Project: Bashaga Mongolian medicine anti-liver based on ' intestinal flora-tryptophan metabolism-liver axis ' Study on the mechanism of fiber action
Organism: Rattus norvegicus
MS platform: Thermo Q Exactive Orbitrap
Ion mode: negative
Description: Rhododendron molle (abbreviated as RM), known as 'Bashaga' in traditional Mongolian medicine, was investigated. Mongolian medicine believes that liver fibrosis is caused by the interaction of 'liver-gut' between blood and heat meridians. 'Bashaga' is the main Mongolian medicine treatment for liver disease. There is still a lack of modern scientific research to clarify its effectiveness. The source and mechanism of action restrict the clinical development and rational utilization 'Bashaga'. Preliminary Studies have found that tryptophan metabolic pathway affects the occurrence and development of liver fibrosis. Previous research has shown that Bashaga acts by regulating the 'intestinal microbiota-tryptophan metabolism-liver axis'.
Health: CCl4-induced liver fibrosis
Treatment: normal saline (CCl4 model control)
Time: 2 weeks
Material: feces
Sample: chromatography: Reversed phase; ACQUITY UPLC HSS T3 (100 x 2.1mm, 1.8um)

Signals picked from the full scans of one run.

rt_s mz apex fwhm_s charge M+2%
478 394.890 4.1e4 24 - -
478 248.922 3.3e4 11 - -
478 264.944 2.9e4 24 - -
480 471.348 3.1e5 7 - -
480 655.479 1.2e5 37 1 -
480 445.332 5.5e4 26 - -
483 449.127 5.3e5 24 1 -
483 432.137 5.1e5 26 - -
483 375.254 4.0e5 9 1 -
483 577.079 3.6e5 15 1 23
483 442.166 3.2e5 17 - -
483 560.089 3.1e5 15 1 27
483 434.134 1.6e5 24 - -
483 541.102 1.5e5 9 - -
483 533.070 1.4e5 15 - -
483 534.281 1.3e5 13 - -
483 566.219 9.2e4 13 - -
483 514.083 9.1e4 15 - -
483 552.059 8.5e4 19 - -
483 463.343 8.0e4 26 - -
483 472.117 7.8e4 22 - -
483 460.159 4.1e4 24 - -
483 171.910 3.7e4 41 - -
483 452.129 3.3e4 19 - -
485 543.099 5.4e5 15 1 20
485 462.079 5.0e5 11 1 -
485 433.218 5.0e5 11 1 -
485 333.220 4.8e5 11 - -
485 387.139 4.5e5 11 - -
485 617.476 4.1e5 6 - -
485 479.154 4.0e5 9 - -
485 395.173 3.8e5 11 - -
485 648.405 3.8e5 11 - -
485 438.171 3.7e5 11 1 -
485 426.102 3.7e5 11 1 -
485 749.337 3.4e5 6 - -
485 697.419 2.8e5 9 - -
485 485.327 2.7e5 9 - -
485 445.174 2.4e5 13 - -
485 477.154 2.0e5 11 - -
485 331.231 1.8e5 9 - -
485 420.113 1.7e5 13 - -
485 255.196 1.7e5 11 - -
485 481.150 1.6e5 13 - -
485 177.844 1.6e5 13 - -
485 389.137 1.6e5 13 - -
485 462.164 1.6e5 11 - -
485 335.217 1.5e5 9 - -
485 550.060 1.5e5 15 - -
485 396.161 1.3e5 9 - -
485 427.201 1.1e5 11 - -
485 533.143 1.0e5 15 - -
485 134.896 6.3e4 11 - -
485 504.310 6.1e4 13 - -
485 499.136 5.2e4 17 - -
485 181.838 4.9e4 11 - -
485 112.998 4.6e4 15 - -
485 457.296 4.6e4 15 - -
487 497.094 3.5e5 13 1 -
487 297.257 3.4e5 13 - -
487 455.317 3.2e5 11 - -
487 179.841 2.3e5 11 - -
487 343.229 1.6e5 9 - -
487 401.164 1.5e5 11 - -
487 329.215 1.4e5 19 - -
487 473.327 1.2e5 15 - -
487 456.090 1.2e5 11 - -
487 352.171 1.1e5 13 - -
487 475.343 1.1e5 15 - -
487 647.416 1.0e5 9 - -
487 491.338 9.7e4 32 - -
487 241.793 9.6e4 15 - -
487 447.170 8.3e4 11 - -
487 559.094 4.8e4 9 - -
487 535.068 4.0e4 17 - -
487 189.863 3.7e4 39 - -
489 455.242 3.5e5 13 - -
489 293.212 3.5e5 19 - -
489 451.124 1.6e5 26 - -
489 155.865 1.3e5 91 - -
489 426.171 1.2e5 11 - -
489 439.285 1.2e5 11 - -
489 611.085 1.1e5 13 - -
489 433.140 9.9e4 24 - -
489 565.081 7.4e4 17 - -
489 455.126 5.9e4 13 - -
491 410.328 3.3e5 9 - -
491 284.223 2.9e5 9 - -
491 459.156 1.6e5 26 - -
491 622.440 9.1e4 26 - -
491 518.250 7.1e4 9 - -
491 481.260 6.6e4 13 - -
491 116.024 4.5e4 28 - -
491 465.321 3.3e4 19 - -
491 148.969 3.2e4 15 - -
493 604.195 2.0e5 9 - -
493 363.276 1.8e5 9 - -
493 285.244 1.8e5 9 - -
493 477.358 1.6e5 17 - -
493 470.312 1.2e5 6 - -
493 277.144 1.0e5 9 - -
493 523.364 9.6e4 11 - -
493 188.932 8.9e4 48 - -
493 596.192 7.4e4 11 - -
493 505.302 6.7e4 17 - -
493 190.014 4.5e4 82 - -
493 511.309 4.2e4 11 - -
493 495.279 3.5e4 24 - -
493 168.931 3.3e4 15 - -
493 116.923 3.3e4 13 - -
493 188.861 3.1e4 24 - -
495 554.346 3.9e5 9 - -
495 336.859 2.8e5 35 - -
495 475.327 2.1e5 7 - -
495 337.239 1.2e5 17 - -
495 321.243 9.4e4 11 - -
495 297.733 8.6e4 56 - -
495 295.736 7.8e4 54 - -
495 532.181 7.6e4 13 - -
495 249.892 7.1e4 41 - -
495 237.061 5.9e4 30 - -
495 228.904 5.7e4 63 - -
495 345.244 5.2e4 22 - -
495 349.867 5.0e4 41 - -
495 453.322 4.7e4 24 - -
495 197.906 4.6e4 33 - -
495 262.858 4.5e4 37 - -
495 325.854 3.9e4 28 - -
495 146.961 3.3e4 35 - -
495 102.932 2.9e4 20 - -
495 161.875 2.9e4 20 - -
498 592.362 2.4e5 9 1 -
498 391.286 2.0e5 9 - -
498 401.270 2.0e5 7 - -
498 621.437 1.6e5 28 - -
498 207.931 5.5e4 41 - -
498 231.943 4.9e4 37 - -
498 459.348 4.9e4 7 - -
498 299.730 4.4e4 37 - -
498 147.938 3.8e4 41 - -
498 227.935 3.3e4 26 - -
498 535.274 3.0e4 11 - -
500 564.333 3.5e5 11 1 -
500 307.856 1.7e5 35 - -
500 599.320 1.4e5 20 1 -
500 552.367 1.1e5 9 - -
500 353.849 6.1e4 37 - -
500 314.817 5.3e4 15 - -
500 493.354 4.8e4 33 - -
500 482.789 3.9e4 17 - -
500 492.771 2.8e4 26 - -
502 521.294 3.8e5 11 1 -
502 243.196 3.2e5 9 - -
502 363.221 2.0e5 13 1 -
502 361.275 2.0e5 9 - -
502 232.858 2.0e5 33 - -
502 217.865 1.8e5 28 - -
502 219.845 1.7e5 35 - -
502 625.468 1.7e5 20 1 -
502 242.887 1.6e5 30 - -
502 118.926 1.5e5 65 - -
502 324.846 1.3e5 37 - -
502 157.862 1.1e5 39 - -
502 252.916 9.3e4 35 - -
502 251.846 7.5e4 35 - -
502 244.884 5.7e4 26 - -
502 505.354 5.4e4 61 - -
502 326.830 4.8e4 33 - -
502 537.289 4.8e4 9 - -
502 362.784 4.6e4 37 - -
502 352.854 4.4e4 39 - -
502 355.849 4.3e4 30 - -
502 219.862 4.1e4 26 - -
502 261.875 4.0e4 11 - -
502 489.824 3.6e4 26 - -
502 235.844 3.6e4 22 - -
502 196.906 3.4e4 22 - -
502 409.296 3.4e4 15 - -
502 404.846 3.0e4 30 - -
502 391.918 3.0e4 39 - -
502 217.877 2.7e4 17 - -
504 405.301 7.1e4 17 - -
504 275.906 6.1e4 39 - -
504 265.148 4.9e4 20 - -
504 203.844 3.8e4 17 - -
504 187.873 3.6e4 22 - -
504 476.776 2.9e4 15 - -
504 428.871 2.9e4 24 - -
504 198.904 2.9e4 26 - -
504 381.960 2.8e4 17 - -
504 123.877 2.7e4 9 - -
506 456.070 5.1e5 9 1 84
506 441.158 3.7e5 9 - -
506 466.098 2.6e5 9 1 54
506 395.153 2.3e5 9 - -
506 595.289 2.3e5 13 1 -
506 424.156 1.9e5 9 - -
506 460.064 1.5e5 9 - -
506 443.158 1.5e5 9 - -
506 414.127 1.3e5 9 - -
